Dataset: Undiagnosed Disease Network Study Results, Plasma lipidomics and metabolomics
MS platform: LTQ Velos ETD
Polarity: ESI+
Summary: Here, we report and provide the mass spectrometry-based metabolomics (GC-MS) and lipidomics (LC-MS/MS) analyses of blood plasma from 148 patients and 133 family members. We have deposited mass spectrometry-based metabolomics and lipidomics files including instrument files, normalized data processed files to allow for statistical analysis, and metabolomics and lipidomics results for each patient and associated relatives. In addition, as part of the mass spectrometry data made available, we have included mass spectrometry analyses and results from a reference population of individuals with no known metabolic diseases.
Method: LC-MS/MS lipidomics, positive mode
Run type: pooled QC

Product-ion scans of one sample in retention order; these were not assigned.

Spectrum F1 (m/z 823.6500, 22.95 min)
184.014 ... 60
640.613 ... 45
763.632 ... 172
764.567 ... 1000

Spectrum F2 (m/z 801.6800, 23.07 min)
184.010 ... 1000
184.998 ... 167
186.095 ... 42
782.685 ... 43
783.738 ... 108

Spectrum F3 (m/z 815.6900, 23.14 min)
184.000 ... 1000
184.999 ... 254
186.010 ... 96
691.668 ... 98
756.598 ... 23
797.684 ... 271

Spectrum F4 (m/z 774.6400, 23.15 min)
184.016 ... 1000
185.077 ... 36
198.141 ... 22
633.529 ... 21
650.550 ... 51
756.712 ... 51

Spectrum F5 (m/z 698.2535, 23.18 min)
147.066 ... 96
149.045 ... 568
167.055 ... 100
207.032 ... 127
209.012 ... 51
221.084 ... 1000
225.043 ... 808
227.022 ... 25
239.095 ... 415
281.051 ... 383
285.009 ... 31
295.103 ... 263
299.061 ... 377
313.114 ... 39
341.018 ... 24
355.070 ... 84
369.122 ... 102

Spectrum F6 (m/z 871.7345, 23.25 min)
184.054 ... 45
250.153 ... 34
268.134 ... 91
269.139 ... 31
270.124 ... 25
307.270 ... 45
633.468 ... 77
688.393 ... 151
689.573 ... 204
786.981 ... 45
787.598 ... 298
800.682 ... 25
812.725 ... 51
813.633 ... 1000
835.887 ... 50
839.412 ... 22
852.839 ... 27

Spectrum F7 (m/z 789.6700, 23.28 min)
184.118 ... 1000
185.109 ... 230
186.098 ... 61
770.807 ... 86
771.775 ... 138

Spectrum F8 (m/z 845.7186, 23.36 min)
104.107 ... 115
108.122 ... 61
125.126 ... 64
147.022 ... 55
184.073 ... 1000
185.077 ... 121
187.905 ... 58
269.894 ... 59
332.726 ... 69
367.692 ... 54
484.265 ... 60
546.360 ... 67
608.570 ... 59
805.216 ... 56
819.667 ... 59

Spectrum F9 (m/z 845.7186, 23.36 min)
184.133 ... 1000
185.227 ... 259
250.176 ... 105
268.185 ... 610
269.268 ... 287
386.262 ... 223
526.079 ... 151
530.884 ... 292
531.494 ... 120
630.811 ... 215
683.118 ... 349
722.633 ... 153
753.758 ... 296
760.619 ... 430
761.599 ... 660
783.928 ... 438
787.653 ... 753
805.196 ... 129
806.656 ... 187
816.640 ... 779
817.499 ... 190
827.792 ... 829

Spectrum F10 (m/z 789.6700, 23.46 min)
184.015 ... 1000
185.029 ... 219
186.109 ... 71
770.631 ... 36
771.629 ... 185

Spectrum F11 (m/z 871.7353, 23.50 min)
184.089 ... 246
185.188 ... 31
186.111 ... 40
268.203 ... 36
277.177 ... 37
518.428 ... 57
528.142 ... 50
538.426 ... 37
687.827 ... 71
688.545 ... 209
749.527 ... 40
787.636 ... 152
794.847 ... 43
795.661 ... 123
797.526 ... 31
811.551 ... 122
812.623 ... 569
813.621 ... 1000
830.417 ... 30
843.650 ... 34
853.836 ... 68
854.571 ... 108

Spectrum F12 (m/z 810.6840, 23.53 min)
125.000 ... 24
146.982 ... 203
184.073 ... 589
586.589 ... 21
587.595 ... 27
605.609 ... 26
626.584 ... 608
627.588 ... 1000
750.577 ... 180
751.580 ... 362

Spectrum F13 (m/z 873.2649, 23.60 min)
268.304 ... 31
575.741 ... 41
688.772 ... 28
689.703 ... 87
690.849 ... 42
702.138 ... 62
748.706 ... 28
788.698 ... 26
802.536 ... 22
812.852 ... 64
813.659 ... 1000
814.614 ... 856
815.705 ... 35
828.798 ... 23
829.787 ... 35
841.862 ... 25
843.874 ... 50
850.778 ... 31
855.671 ... 125

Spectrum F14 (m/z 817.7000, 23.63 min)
184.048 ... 1000
185.043 ... 281
186.040 ... 108
799.706 ... 142

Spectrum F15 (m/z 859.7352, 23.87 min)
184.092 ... 184
385.278 ... 189
386.437 ... 86
474.371 ... 1000
475.469 ... 780
585.321 ... 49
610.375 ... 41
619.547 ... 62
676.755 ... 61
683.062 ... 42
718.898 ... 75
782.100 ... 120
799.782 ... 75
800.736 ... 165
801.740 ... 131
817.085 ... 54
823.722 ... 53
824.736 ... 63
830.052 ... 284
830.733 ... 58
841.754 ... 664
851.805 ... 70

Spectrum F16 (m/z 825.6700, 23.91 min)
146.982 ... 64
620.622 ... 21
640.599 ... 67
641.604 ... 221
642.607 ... 718
765.596 ... 178
766.599 ... 1000
825.674 ... 244

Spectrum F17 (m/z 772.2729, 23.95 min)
147.066 ... 81
149.045 ... 494
167.055 ... 84
184.073 ... 257
207.032 ... 133
209.012 ... 38
221.085 ... 1000
225.043 ... 672
227.023 ... 27
239.095 ... 412
281.051 ... 356
295.103 ... 260
299.062 ... 313
313.113 ... 35
341.019 ... 23
355.070 ... 121
359.027 ... 21
369.123 ... 109
612.607 ... 25

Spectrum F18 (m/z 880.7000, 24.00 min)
184.041 ... 1000
185.031 ... 206
186.072 ... 73
592.562 ... 25
820.706 ... 29
821.722 ... 39

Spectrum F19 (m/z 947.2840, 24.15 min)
548.005 ... 219
560.515 ... 196
600.496 ... 189
708.454 ... 307
773.258 ... 193
826.709 ... 185
835.770 ... 283
836.741 ... 202
837.705 ... 347
850.547 ... 439
851.774 ... 217
862.156 ... 309
862.768 ... 375
864.752 ... 697
886.727 ... 239
887.707 ... 422
889.677 ... 186
897.619 ... 268
903.905 ... 277
912.043 ... 205
928.821 ... 491
929.720 ... 1000

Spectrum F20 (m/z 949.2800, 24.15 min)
618.471 ... 149
666.720 ... 97
707.882 ... 99
717.198 ... 120
742.917 ... 207
823.812 ... 399
824.976 ... 198
837.834 ... 690
838.908 ... 448
863.802 ... 426
864.887 ... 1000
866.816 ... 229
867.794 ... 200
868.800 ... 105
875.837 ... 160
885.786 ... 96
888.746 ... 479
889.589 ... 274
890.846 ... 445
903.713 ... 121
931.031 ... 296
932.011 ... 269

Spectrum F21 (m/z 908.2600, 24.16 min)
149.045 ... 712
184.073 ... 574
221.084 ... 855
222.085 ... 169
225.043 ... 591
239.095 ... 358
281.051 ... 529
282.052 ... 224
285.009 ... 342
299.062 ... 467
341.018 ... 725
342.018 ... 321
343.016 ... 364
355.070 ... 1000
356.071 ... 452
357.068 ... 578
359.028 ... 777
360.028 ... 340
361.027 ... 391
429.089 ... 252
430.089 ... 173
431.087 ... 226

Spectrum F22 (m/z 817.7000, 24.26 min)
184.052 ... 1000
185.056 ... 262
186.075 ... 99
799.759 ... 295

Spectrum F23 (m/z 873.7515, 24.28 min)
184.098 ... 159
268.122 ... 124
533.314 ... 38
574.617 ... 32
576.523 ... 42
595.262 ... 57
600.474 ... 48
690.573 ... 78
732.775 ... 48
748.594 ... 31
774.914 ... 31
786.508 ... 32
789.673 ... 174
813.777 ... 129
814.699 ... 182
815.598 ... 1000
828.780 ... 35
830.416 ... 50
837.711 ... 64
844.100 ... 38
855.811 ... 260
856.621 ... 81

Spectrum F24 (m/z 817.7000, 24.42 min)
184.010 ... 1000
185.017 ... 291
186.025 ... 122
799.643 ... 295

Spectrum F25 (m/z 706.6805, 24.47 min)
337.267 ... 118
409.460 ... 33
411.397 ... 51
433.365 ... 44
439.444 ... 81
453.256 ... 38
454.296 ... 44
463.309 ... 31
519.442 ... 57
521.853 ... 28
575.424 ... 37
579.370 ... 146
580.417 ... 694
581.510 ... 88
601.703 ... 31
629.715 ... 40
630.673 ... 359
648.739 ... 626
688.084 ... 35
688.918 ... 203
689.742 ... 95
706.689 ... 1000

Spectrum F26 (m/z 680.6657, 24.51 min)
381.297 ... 47
383.393 ... 21
407.226 ... 32
409.420 ... 48
422.168 ... 95
435.348 ... 25
506.291 ... 26
520.350 ... 25
604.541 ... 500
622.611 ... 1000
635.527 ... 41
644.657 ... 117
652.181 ... 26
662.633 ... 874
663.548 ... 93
671.238 ... 50
672.295 ... 36

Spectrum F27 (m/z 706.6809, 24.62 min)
337.348 ... 80
338.300 ... 50
339.288 ... 68
436.231 ... 41
439.154 ... 86
453.345 ... 76
454.280 ... 59
461.475 ... 47
523.584 ... 169
579.416 ... 256
580.417 ... 747
581.387 ... 134
587.725 ... 79
609.564 ... 84
630.631 ... 658
644.711 ... 41
646.684 ... 64
648.618 ... 1000
671.738 ... 53
688.131 ... 67
688.770 ... 320
689.768 ... 282

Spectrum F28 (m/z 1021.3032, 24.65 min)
313.283 ... 157
373.389 ... 105
433.874 ... 315
530.237 ... 164
572.532 ... 136
574.705 ... 344
629.597 ... 83
807.867 ... 123
819.549 ... 228
838.913 ... 374
839.838 ... 271
840.568 ... 268
851.979 ... 107
924.556 ... 236
933.763 ... 246
937.917 ... 1000
941.243 ... 289
954.762 ... 252
961.690 ... 618
962.640 ... 197
963.906 ... 88
1003.938 ... 305

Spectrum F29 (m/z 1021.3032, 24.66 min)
501.471 ... 140
661.712 ... 157
711.772 ... 241
749.713 ... 158
837.864 ... 302
839.795 ... 602
852.010 ... 242
853.041 ... 154
867.678 ... 172
876.798 ... 131
902.734 ... 124
933.770 ... 303
936.845 ... 1000
939.742 ... 391
944.536 ... 176
945.721 ... 175
949.893 ... 124
957.804 ... 319
961.787 ... 250
963.411 ... 310
989.839 ... 157
1004.018 ... 254

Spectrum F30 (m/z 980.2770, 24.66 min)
149.045 ... 1000
167.056 ... 154
221.084 ... 863
222.085 ... 247
225.043 ... 611
226.043 ... 167
239.095 ... 316
281.051 ... 827
282.051 ... 271
285.010 ... 275
299.062 ... 963
300.062 ... 265
341.018 ... 746
342.019 ... 409
344.978 ... 149
355.070 ... 819
356.069 ... 367
359.028 ... 706
360.028 ... 398
400.984 ... 146
415.036 ... 378
416.038 ... 229

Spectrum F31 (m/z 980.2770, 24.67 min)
147.066 ... 133
149.045 ... 781
167.055 ... 119
207.032 ... 102
221.084 ... 861
225.043 ... 653
239.095 ... 296
267.000 ... 119
281.051 ... 929
285.009 ... 333
295.103 ... 56
299.061 ... 894
326.967 ... 101
341.018 ... 889
344.976 ... 193
355.070 ... 1000
359.028 ... 865
400.985 ... 178
415.037 ... 428
418.995 ... 73
429.088 ... 214
475.003 ... 85

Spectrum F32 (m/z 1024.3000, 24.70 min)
358.049 ... 490
364.252 ... 340
616.618 ... 1000
629.666 ... 468
792.688 ... 565
837.603 ... 350
839.449 ... 396
853.768 ... 510
880.046 ... 907
880.691 ... 953
884.032 ... 465
903.738 ... 822
923.184 ... 535
928.828 ... 512
942.713 ... 720
953.486 ... 561
967.735 ... 338
976.706 ... 339
986.703 ... 330
988.752 ... 588
1007.303 ... 661
1010.750 ... 418

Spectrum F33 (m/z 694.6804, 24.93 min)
309.371 ... 96
395.422 ... 20
404.351 ... 24
436.460 ... 76
439.421 ... 21
487.091 ... 23
570.687 ... 40
618.717 ... 400
634.015 ... 26
634.624 ... 52
635.942 ... 126
636.669 ... 1000
638.303 ... 47
658.197 ... 25
659.908 ... 26
676.635 ... 945
677.540 ... 98

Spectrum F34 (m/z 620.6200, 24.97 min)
250.253 ... 149
251.256 ... 169
252.270 ... 93
253.272 ... 123
254.275 ... 29
264.269 ... 865
265.272 ... 1000
266.277 ... 183
268.264 ... 40
269.267 ... 35
282.279 ... 223
283.283 ... 258
284.285 ... 53
354.373 ... 80
355.376 ... 33
601.613 ... 52
602.622 ... 146

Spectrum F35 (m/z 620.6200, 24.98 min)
250.217 ... 89
251.190 ... 87
252.205 ... 36
264.232 ... 476
265.209 ... 521
266.208 ... 203
282.229 ... 54
283.222 ... 57
284.210 ... 27
354.332 ... 46
355.343 ... 44
589.580 ... 109
590.577 ... 136
600.771 ... 37
601.662 ... 770
602.592 ... 1000

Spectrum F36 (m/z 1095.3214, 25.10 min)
427.409 ... 179
429.333 ... 243
535.605 ... 192
751.710 ... 311
757.454 ... 407
786.737 ... 261
788.625 ... 245
814.628 ... 212
815.821 ... 1000
826.926 ... 328
892.874 ... 219
940.133 ... 377
954.065 ... 436
1008.737 ... 212
1013.681 ... 245
1035.162 ... 266
1037.347 ... 823
1038.180 ... 345
1052.597 ... 251
1062.305 ... 350
1076.025 ... 356
1078.108 ... 292

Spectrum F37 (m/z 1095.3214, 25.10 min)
402.037 ... 318
430.287 ... 230
463.285 ... 348
464.304 ... 432
465.539 ... 685
614.529 ... 226
729.488 ... 218
750.630 ... 540
785.352 ... 378
785.972 ... 642
786.620 ... 484
787.598 ... 359
813.800 ... 1000
814.640 ... 240
895.069 ... 225
932.033 ... 251
1009.870 ... 373
1013.707 ... 222
1035.702 ... 413
1053.337 ... 220
1076.928 ... 288
1077.846 ... 508

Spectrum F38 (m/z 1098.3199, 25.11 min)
588.676 ... 221
750.596 ... 217
773.715 ... 269
774.680 ... 296
777.942 ... 374
814.935 ... 237
819.873 ... 243
838.446 ... 248
858.611 ... 379
902.904 ... 227
903.941 ... 214
915.006 ... 277
940.044 ... 359
965.774 ... 237
1009.946 ... 239
1013.063 ... 263
1013.774 ... 598
1038.366 ... 750
1039.348 ... 1000
1048.858 ... 287
1080.224 ... 679
1080.954 ... 573

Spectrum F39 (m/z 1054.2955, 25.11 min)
147.066 ... 136
149.045 ... 838
167.056 ... 180
221.085 ... 904
222.086 ... 159
225.043 ... 572
239.095 ... 381
266.998 ... 139
281.051 ... 747
282.052 ... 250
285.009 ... 440
299.062 ... 747
300.062 ... 250
341.018 ... 463
342.020 ... 247
344.975 ... 181
355.069 ... 1000
356.070 ... 459
359.028 ... 524
360.029 ... 266
415.039 ... 336
416.038 ... 208

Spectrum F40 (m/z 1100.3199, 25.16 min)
371.292 ... 294
578.584 ... 310
731.120 ... 335
757.940 ... 343
768.127 ... 337
790.709 ... 311
816.467 ... 352
823.753 ... 420
949.971 ... 314
953.204 ... 296
959.746 ... 476
978.435 ... 307
984.945 ... 346
999.961 ... 320
1012.154 ... 362
1014.920 ... 1000
1018.753 ... 434
1040.025 ... 813
1040.903 ... 936
1041.936 ... 853
1042.816 ... 459
1081.844 ... 375

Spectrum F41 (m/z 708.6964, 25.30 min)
452.359 ... 23
493.386 ... 25
632.713 ... 685
650.646 ... 1000
651.468 ... 31
654.050 ... 25
663.583 ... 23
673.408 ... 31
689.951 ... 27
690.929 ... 84
691.662 ... 42

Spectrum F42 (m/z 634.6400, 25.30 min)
252.269 ... 99
253.272 ... 122
254.275 ... 37
264.269 ... 749
265.272 ... 1000
266.276 ... 277
282.279 ... 174
283.283 ... 226
284.285 ... 63
368.389 ... 96
369.392 ... 32
616.638 ... 189
634.643 ... 49

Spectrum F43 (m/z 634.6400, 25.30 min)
264.333 ... 320
265.326 ... 395
266.327 ... 208
282.337 ... 37
283.332 ... 46
284.340 ... 29
368.441 ... 32
603.733 ... 39
604.703 ... 123
614.874 ... 22
615.774 ... 244
616.707 ... 1000

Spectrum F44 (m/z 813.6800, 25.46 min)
184.028 ... 1000
491.345 ... 194
492.423 ... 199
493.420 ... 176
494.469 ... 204
515.446 ... 49
516.466 ... 65
518.398 ... 48
573.420 ... 44
574.543 ... 50
597.463 ... 48
598.532 ... 121
599.532 ... 105
600.543 ... 128
601.536 ... 75
602.539 ... 142
624.600 ... 48
753.716 ... 91
754.680 ... 53
778.761 ... 65
795.720 ... 350
796.667 ... 735

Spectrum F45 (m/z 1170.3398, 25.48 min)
751.636 ... 247
837.538 ... 1000
851.625 ... 321
858.620 ... 825
967.068 ... 228
1085.856 ... 653
1086.946 ... 569
1088.602 ... 165
1111.459 ... 163
1113.954 ... 890
1154.331 ... 369

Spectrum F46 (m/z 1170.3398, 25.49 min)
327.234 ... 166
403.900 ... 223
568.697 ... 251
776.497 ... 239
832.670 ... 220
835.809 ... 157
890.804 ... 174
917.020 ... 390
1031.048 ... 189
1077.508 ... 808
1082.139 ... 183
1085.672 ... 1000
1093.979 ... 286
1108.822 ... 92
1112.579 ... 278
1113.509 ... 439
1123.617 ... 77
1152.154 ... 782
1167.390 ... 85

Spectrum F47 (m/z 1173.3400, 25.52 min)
478.325 ... 155
537.276 ... 104
574.658 ... 518
651.605 ... 213
823.678 ... 204
828.595 ... 104
836.111 ... 180
838.795 ... 602
869.717 ... 562
879.774 ... 394
919.703 ... 210
1013.872 ... 290
1032.208 ... 216
1041.791 ... 106
1073.335 ... 329
1088.118 ... 1000
1091.954 ... 492
1113.892 ... 386
1116.315 ... 190
1120.601 ... 229
1122.351 ... 320
1159.565 ... 498

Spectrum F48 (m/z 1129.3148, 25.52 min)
149.045 ... 806
221.084 ... 1000
222.085 ... 134
225.043 ... 684
226.043 ... 144
239.096 ... 387
266.998 ... 197
281.051 ... 633
282.051 ... 226
285.009 ... 440
286.011 ... 141
299.062 ... 628
300.062 ... 175
341.018 ... 652
342.019 ... 149
355.070 ... 848
356.071 ... 295
359.028 ... 472
360.028 ... 173
400.986 ... 222
415.038 ... 205
429.085 ... 172

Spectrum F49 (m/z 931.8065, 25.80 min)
621.596 ... 28
648.572 ... 19
649.518 ... 23
650.652 ... 17
651.522 ... 71
674.588 ... 25
675.501 ... 16
798.608 ... 13
807.870 ... 13
835.839 ... 16
841.755 ... 17
846.711 ... 144
849.918 ... 22
870.624 ... 18
871.739 ... 179
872.715 ... 164
873.785 ... 59
895.795 ... 204
912.903 ... 118
913.870 ... 77
914.790 ... 43
931.799 ... 1000

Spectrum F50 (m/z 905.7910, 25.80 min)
146.982 ... 367
184.074 ... 1000
185.077 ... 131
201.020 ... 140
255.195 ... 148
285.222 ... 164
331.225 ... 182
450.920 ... 139
553.773 ... 171
573.480 ... 186
595.474 ... 187
625.474 ... 317
640.603 ... 196
649.477 ... 225
651.723 ... 220
658.229 ... 143
762.330 ... 144
764.606 ... 200
820.659 ... 527
845.666 ... 392
846.641 ... 159
869.724 ... 393

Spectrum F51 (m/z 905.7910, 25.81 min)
595.539 ... 121
603.612 ... 87
605.661 ... 98
621.404 ... 112
623.512 ... 258
625.479 ... 184
627.656 ... 80
649.553 ... 206
650.599 ... 71
651.513 ... 96
677.366 ... 71
809.657 ... 99
820.724 ... 1000
823.751 ... 446
837.757 ... 197
845.702 ... 957
846.704 ... 341
847.726 ... 503
869.729 ... 344
875.839 ... 121
887.816 ... 219
888.841 ... 228

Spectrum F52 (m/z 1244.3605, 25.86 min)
462.450 ... 666
817.698 ... 471
828.351 ... 293
837.804 ... 146
846.885 ... 186
903.390 ... 173
1122.965 ... 623
1125.124 ... 734
1126.255 ... 379
1168.376 ... 264
1175.877 ... 496
1184.325 ... 123
1188.602 ... 294
1212.939 ... 694
1226.090 ... 1000

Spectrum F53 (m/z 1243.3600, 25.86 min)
885.364 ... 134
895.875 ... 143
1005.949 ... 50
1081.704 ... 49
1096.956 ... 62
1103.367 ... 60
1113.687 ... 135
1131.118 ... 64
1141.213 ... 105
1168.459 ... 84
1181.328 ... 122
1183.187 ... 141
1184.547 ... 185
1186.479 ... 53
1189.302 ... 106
1194.625 ... 105
1196.576 ... 132
1201.874 ... 90
1209.134 ... 54
1225.179 ... 673
1226.234 ... 1000
1231.502 ... 132

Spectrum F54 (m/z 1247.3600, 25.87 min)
589.259 ... 257
692.768 ... 126
782.772 ... 371
843.738 ... 151
861.797 ... 179
869.657 ... 584
891.732 ... 194
963.621 ... 275
982.111 ... 106
1054.113 ... 98
1064.108 ... 1000
1159.999 ... 257
1162.859 ... 347
1165.623 ... 463
1168.076 ... 403
1177.553 ... 244
1187.703 ... 360
1209.483 ... 154
1228.949 ... 434

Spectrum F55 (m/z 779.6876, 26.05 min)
501.484 ... 33
505.533 ... 37
508.457 ... 67
521.517 ... 33
523.319 ... 279
524.419 ... 60
551.493 ... 53
552.548 ... 30
573.508 ... 597
574.561 ... 115
577.543 ... 55
578.484 ... 43
654.613 ... 79
655.670 ... 262
656.672 ... 30
719.738 ... 44
720.530 ... 29
721.495 ... 148
732.655 ... 52
744.538 ... 1000
761.684 ... 176
762.577 ... 470

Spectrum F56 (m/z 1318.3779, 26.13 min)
467.272 ... 111
495.209 ... 430
873.852 ... 593
897.774 ... 314
958.680 ... 251
1003.400 ... 785
1102.295 ... 362
1117.137 ... 551
1144.116 ... 1000
1203.715 ... 588
1234.202 ... 581
1260.983 ... 917
1268.960 ... 445
1300.898 ... 287
1303.305 ... 888

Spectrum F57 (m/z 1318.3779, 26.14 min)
357.338 ... 344
508.186 ... 514
827.747 ... 118
974.822 ... 491
984.119 ... 1000
1033.471 ... 478
1075.730 ... 672
1093.092 ... 510
1148.490 ... 430
1164.080 ... 773
1235.869 ... 973
1241.983 ... 375
1265.296 ... 526
1273.652 ... 279

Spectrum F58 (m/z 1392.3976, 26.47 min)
516.583 ... 285
766.847 ... 118
767.546 ... 211
899.913 ... 124
900.867 ... 139
924.789 ... 222
949.830 ... 78
999.140 ... 127
1054.714 ... 158
1103.225 ... 152
1172.519 ... 283
1198.248 ... 283
1236.194 ... 148
1301.780 ... 203
1306.562 ... 179
1333.200 ... 515
1335.195 ... 495
1336.217 ... 459
1348.030 ... 185
1357.708 ... 260
1375.250 ... 1000
1376.166 ... 547

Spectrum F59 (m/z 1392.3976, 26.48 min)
335.217 ... 147
414.400 ... 246
799.693 ... 286
891.758 ... 260
900.134 ... 130
901.996 ... 145
1044.934 ... 219
1049.000 ... 350
1233.909 ... 423
1240.558 ... 285
1249.462 ... 567
1256.366 ... 228
1285.625 ... 227
1311.299 ... 174
1315.585 ... 380
1326.362 ... 179
1332.330 ... 538
1333.338 ... 107
1337.026 ... 458
1357.283 ... 230
1374.277 ... 1000
1375.291 ... 253

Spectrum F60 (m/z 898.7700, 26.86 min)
597.532 ... 22
598.582 ... 47
599.586 ... 139
600.586 ... 274
601.580 ... 289
602.575 ... 39
603.598 ... 40
863.799 ... 45
880.824 ... 143
881.813 ... 1000

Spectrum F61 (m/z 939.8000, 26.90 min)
575.556 ... 176
609.552 ... 839
610.636 ... 213
623.545 ... 179
624.646 ... 264
628.614 ... 307
634.542 ... 211
636.687 ... 201
656.563 ... 160
657.625 ... 330
659.421 ... 918
660.659 ... 328
661.649 ... 188
671.613 ... 482
672.569 ... 305
823.802 ... 221
879.744 ... 797
881.664 ... 574
897.042 ... 176
904.885 ... 210
921.504 ... 306
922.735 ... 1000

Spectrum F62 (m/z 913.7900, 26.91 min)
583.548 ... 161
588.641 ... 95
597.575 ... 224
609.507 ... 803
610.522 ... 311
611.616 ... 142
617.636 ... 297
619.649 ... 93
621.529 ... 119
631.571 ... 127
633.579 ... 1000
634.627 ... 347
635.518 ... 160
643.637 ... 129
645.581 ... 808
646.619 ... 314
657.706 ... 333
659.648 ... 179
671.589 ... 260
672.576 ... 86
881.801 ... 128
896.694 ... 542

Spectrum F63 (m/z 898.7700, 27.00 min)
576.620 ... 21
597.522 ... 37
598.504 ... 111
599.501 ... 166
600.507 ... 143
601.513 ... 194
602.507 ... 145
603.531 ... 155
863.764 ... 65
880.777 ... 94
881.744 ... 1000
882.411 ... 29
